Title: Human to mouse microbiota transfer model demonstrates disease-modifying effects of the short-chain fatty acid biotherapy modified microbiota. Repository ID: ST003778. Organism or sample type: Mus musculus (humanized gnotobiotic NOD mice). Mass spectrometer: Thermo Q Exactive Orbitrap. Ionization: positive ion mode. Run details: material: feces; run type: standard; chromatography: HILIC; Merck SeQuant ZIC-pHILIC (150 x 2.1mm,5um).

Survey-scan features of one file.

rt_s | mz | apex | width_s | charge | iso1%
458 | 114.055 | 1.7e5 | 13 | - | -
458 | 136.062 | 1.5e5 | 6 | - | -
458 | 173.129 | 1.4e5 | 10 | - | -
458 | 132.066 | 1.4e5 | 5 | - | -
458 | 170.102 | 1.4e5 | 11 | - | -
458 | 227.199 | 1.3e5 | 41 | - | -
458 | 170.129 | 1.3e5 | 11 | - | -
458 | 348.258 | 1.3e5 | 15 | - | -
458 | 86.060 | 1.2e5 | 8 | - | -
458 | 99.092 | 1.2e5 | 10 | - | -
458 | 716.830 | 1.2e5 | 12 | - | -
458 | 476.330 | 1.1e5 | 16 | - | -
458 | 201.113 | 1.1e5 | 13 | - | -
458 | 199.170 | 9.7e4 | 19 | - | -
458 | 152.057 | 9.2e4 | 14 | - | -
459 | 252.110 | 2.5e5 | 14 | - | -
459 | 184.921 | 2.2e5 | 55 | - | -
459 | 190.050 | 1.4e5 | 22 | - | -
459 | 146.926 | 8.7e4 | 15 | - | -
460 | 212.129 | 1.6e5 | 26 | - | -
460 | 312.892 | 9.0e4 | 13 | - | -
461 | 143.071 | 1.3e5 | 24 | - | -
463 | 289.080 | 1.2e5 | 16 | - | -
464 | 253.924 | 1.6e5 | 53 | - | -
465 | 267.098 | 2.5e5 | 17 | - | -
465 | 610.866 | 1.3e5 | 40 | - | -
465 | 253.128 | 1.2e5 | 23 | - | -
465 | 340.316 | 9.5e4 | 8 | - | -
466 | 532.191 | 2.6e5 | 21 | - | -
466 | 292.877 | 1.2e5 | 22 | - | -
466 | 136.076 | 1.2e5 | 53 | - | -
467 | 88.076 | 2.4e5 | 5 | - | -
468 | 116.071 | 5.5e5 | 14 | - | -
468 | 188.129 | 5.1e5 | 25 | - | -
468 | 220.170 | 4.1e5 | 57 | 1 | 25
468 | 106.086 | 3.8e5 | 14 | - | -
468 | 340.294 | 1.7e5 | 6 | - | -
468 | 215.176 | 1.1e5 | 53 | - | -
469 | 252.929 | 2.3e5 | 63 | - | -
469 | 413.791 | 1.7e5 | 26 | - | -
469 | 170.082 | 8.9e4 | 36 | - | -
470 | 140.071 | 4.1e5 | 80 | - | -
470 | 180.045 | 9.6e4 | 24 | - | -
471 | 153.066 | 4.4e5 | 14 | - | -
471 | 305.121 | 1.4e5 | 15 | - | -
471 | 340.043 | 1.1e5 | 44 | - | -
471 | 307.214 | 1.1e5 | 14 | - | -
472 | 156.063 | 3.6e5 | 13 | - | -
472 | 166.975 | 1.3e5 | 30 | - | -
472 | 340.718 | 1.1e5 | 10 | - | -
472 | 356.857 | 1.1e5 | 38 | - | -
472 | 227.152 | 9.6e4 | 12 | - | -
473 | 300.205 | 5.8e5 | 112 | - | -
473 | 374.858 | 1.6e5 | 41 | - | -
473 | 243.171 | 1.1e5 | 13 | - | -
473 | 340.226 | 2.6e5 | 50 | - | -
473 | 340.204 | 2.0e5 | 22 | - | -
473 | 212.068 | 1.2e5 | 21 | - | -
473 | 294.207 | 9.9e4 | 52 | - | -
474 | 157.086 | 1.6e5 | 34 | - | -
474 | 362.023 | 1.5e5 | 30 | - | -
474 | 352.876 | 8.8e4 | 32 | - | -
475 | 340.179 | 1.2e5 | 15 | - | -
475 | 570.849 | 1.0e5 | 26 | - | -
476 | 333.148 | 9.0e4 | 15 | - | -
478 | 129.957 | 1.1e5 | 52 | - | -
478 | 238.181 | 9.9e4 | 38 | - | -
479 | 202.922 | 4.6e5 | 62 | - | -
479 | 453.278 | 1.5e5 | 22 | - | -
480 | 402.884 | 2.6e5 | 53 | - | -
480 | 150.027 | 1.3e5 | 38 | - | -
480 | 274.936 | 1.1e5 | 54 | - | -
480 | 694.849 | 1.0e5 | 40 | - | -
481 | 132.965 | 1.2e5 | 7 | - | -
481 | 159.150 | 1.0e5 | 38 | - | -
483 | 162.930 | 3.6e5 | 70 | - | -
483 | 354.110 | 9.1e4 | 22 | - | -
485 | 103.050 | 5.3e5 | 13 | - | -
485 | 98.071 | 3.8e5 | 8 | - | -
485 | 88.076 | 2.6e5 | 94 | - | -
485 | 117.066 | 2.2e5 | 5 | - | -
485 | 126.066 | 1.4e5 | 11 | - | -
485 | 186.077 | 1.2e5 | 13 | - | -
485 | 126.055 | 1.1e5 | 23 | - | -
485 | 226.180 | 9.2e4 | 43 | - | -
485 | 226.094 | 8.9e4 | 12 | - | -
485 | 102.055 | 8.8e4 | 17 | - | -
486 | 372.119 | 4.6e5 | 16 | 1 | 24
486 | 156.102 | 2.8e5 | 39 | - | -
486 | 174.113 | 2.0e5 | 29 | - | -
486 | 189.033 | 1.4e5 | 12 | - | -
486 | 198.113 | 1.3e5 | 26 | - | -
487 | 168.066 | 2.1e5 | 23 | - | -
487 | 145.986 | 1.6e5 | 66 | - | -
487 | 137.984 | 1.5e5 | 46 | - | -
488 | 164.038 | 1.6e5 | 12 | - | -
488 | 225.197 | 1.5e5 | 59 | - | -
488 | 122.060 | 1.2e5 | 15 | - | -
488 | 616.427 | 9.6e4 | 22 | - | -
489 | 353.207 | 9.5e4 | 16 | - | -
489 | 122.027 | 8.6e4 | 11 | - | -
490 | 307.213 | 1.5e5 | 16 | - | -
490 | 310.201 | 1.0e5 | 18 | - | -
490 | 212.176 | 9.3e4 | 8 | - | -
492 | 229.182 | 1.6e5 | 117 | - | -
492 | 453.410 | 1.5e5 | 45 | - | -
492 | 212.059 | 1.3e5 | 13 | - | -
493 | 343.155 | 1.2e5 | 23 | - | -
493 | 357.283 | 1.1e5 | 16 | - | -
493 | 197.129 | 1.1e5 | 20 | - | -
494 | 176.092 | 1.3e5 | 26 | - | -
494 | 484.963 | 1.0e5 | 12 | - | -
494 | 167.107 | 8.7e4 | 14 | - | -
495 | 221.091 | 3.0e5 | 17 | - | -
495 | 182.082 | 2.8e5 | 119 | - | -
495 | 96.957 | 1.5e5 | 47 | - | -
495 | 422.964 | 1.1e5 | 14 | - | -
495 | 233.092 | 9.4e4 | 15 | - | -
496 | 233.017 | 3.3e5 | 14 | - | -
496 | 162.055 | 2.3e5 | 13 | - | -
496 | 273.085 | 1.9e5 | 19 | - | -
496 | 384.221 | 1.2e5 | 51 | - | -
496 | 613.418 | 1.0e5 | 9 | - | -
497 | 251.103 | 3.5e5 | 17 | - | -
497 | 260.055 | 3.0e5 | 19 | - | -
497 | 316.999 | 1.8e5 | 14 | - | -
497 | 186.053 | 2.0e5 | 54 | - | -
497 | 187.108 | 9.6e4 | 29 | - | -
498 | 114.066 | 4.3e5 | 4 | - | -
498 | 128.082 | 3.5e5 | 7 | - | -
498 | 156.077 | 3.4e5 | 9 | - | -
498 | 113.071 | 3.3e5 | 4 | - | -
498 | 89.071 | 3.3e5 | 37 | - | -
498 | 145.098 | 2.9e5 | 4 | - | -
498 | 137.082 | 2.6e5 | 3 | - | -
498 | 164.093 | 1.7e5 | 6 | - | -
498 | 340.315 | 1.6e5 | 18 | - | -
498 | 100.118 | 1.4e5 | 9 | - | -
498 | 231.134 | 1.2e5 | 30 | - | -
498 | 132.102 | 1.2e5 | 28 | - | -
498 | 179.107 | 1.1e5 | 60 | - | -
498 | 103.087 | 1.1e5 | 9 | - | -
498 | 173.129 | 1.0e5 | 35 | - | -
498 | 210.112 | 9.2e4 | 21 | - | -
498 | 173.092 | 9.2e4 | 9 | - | -
498 | 244.119 | 8.7e4 | 9 | - | -
499 | 462.851 | 1.4e5 | 38 | - | -
499 | 304.249 | 1.2e5 | 9 | - | -
499 | 216.160 | 9.0e4 | 6 | - | -
500 | 144.175 | 1.5e5 | 24 | - | -
500 | 212.165 | 9.1e4 | 41 | - | -
500 | 236.181 | 8.9e4 | 9 | - | -
501 | 257.150 | 3.5e5 | 114 | - | -
501 | 340.226 | 2.1e5 | 8 | - | -
501 | 350.268 | 1.3e5 | 19 | - | -
502 | 199.170 | 9.5e4 | 15 | - | -
502 | 348.774 | 9.1e4 | 13 | - | -
503 | 262.144 | 1.5e5 | 14 | - | -
503 | 340.327 | 1.3e5 | 10 | - | -
503 | 179.067 | 9.9e4 | 18 | - | -
503 | 174.161 | 8.8e4 | 7 | - | -
504 | 256.166 | 1.6e5 | 8 | - | -
504 | 212.068 | 1.4e5 | 7 | - | -
504 | 213.042 | 1.4e5 | 5 | - | -
505 | 333.148 | 2.8e5 | 11 | - | -
505 | 191.119 | 2.8e5 | 6 | - | -
505 | 372.250 | 1.8e5 | 36 | - | -
505 | 316.189 | 1.6e5 | 25 | - | -
505 | 238.144 | 1.2e5 | 7 | - | -
505 | 292.972 | 1.2e5 | 13 | - | -
505 | 352.254 | 8.9e4 | 18 | - | -
506 | 100.122 | 2.4e5 | 9 | - | -
506 | 100.101 | 2.4e5 | 12 | - | -
506 | 342.266 | 1.9e5 | 12 | - | -
506 | 374.953 | 1.8e5 | 12 | - | -
506 | 196.097 | 1.5e5 | 74 | - | -
506 | 350.172 | 1.5e5 | 11 | - | -
506 | 570.942 | 1.4e5 | 7 | - | -
506 | 277.731 | 1.3e5 | 11 | - | -
507 | 338.244 | 9.9e4 | 7 | - | -
507 | 125.107 | 8.8e4 | 8 | - | -
508 | 413.289 | 2.8e5 | 81 | - | -
508 | 250.987 | 2.7e5 | 19 | - | -
508 | 242.065 | 2.5e5 | 12 | - | -
508 | 100.076 | 2.2e5 | 26 | - | -
508 | 172.170 | 1.1e5 | 36 | - | -
509 | 191.113 | 3.3e5 | 4 | - | -
509 | 212.074 | 3.3e5 | 31 | - | -
509 | 130.050 | 1.8e5 | 35 | - | -
509 | 237.009 | 1.5e5 | 25 | - | -
509 | 679.572 | 1.5e5 | 9 | - | -
509 | 89.025 | 1.4e5 | 15 | - | -
510 | 161.108 | 2.4e5 | 60 | - | -
510 | 128.949 | 1.7e5 | 21 | - | -
510 | 193.134 | 1.4e5 | 21 | - | -
510 | 148.040 | 1.3e5 | 6 | - | -
510 | 137.071 | 1.2e5 | 10 | - | -
510 | 356.951 | 1.1e5 | 6 | - | -
511 | 469.018 | 4.4e5 | 17 | - | -
511 | 144.139 | 2.2e5 | 43 | - | -
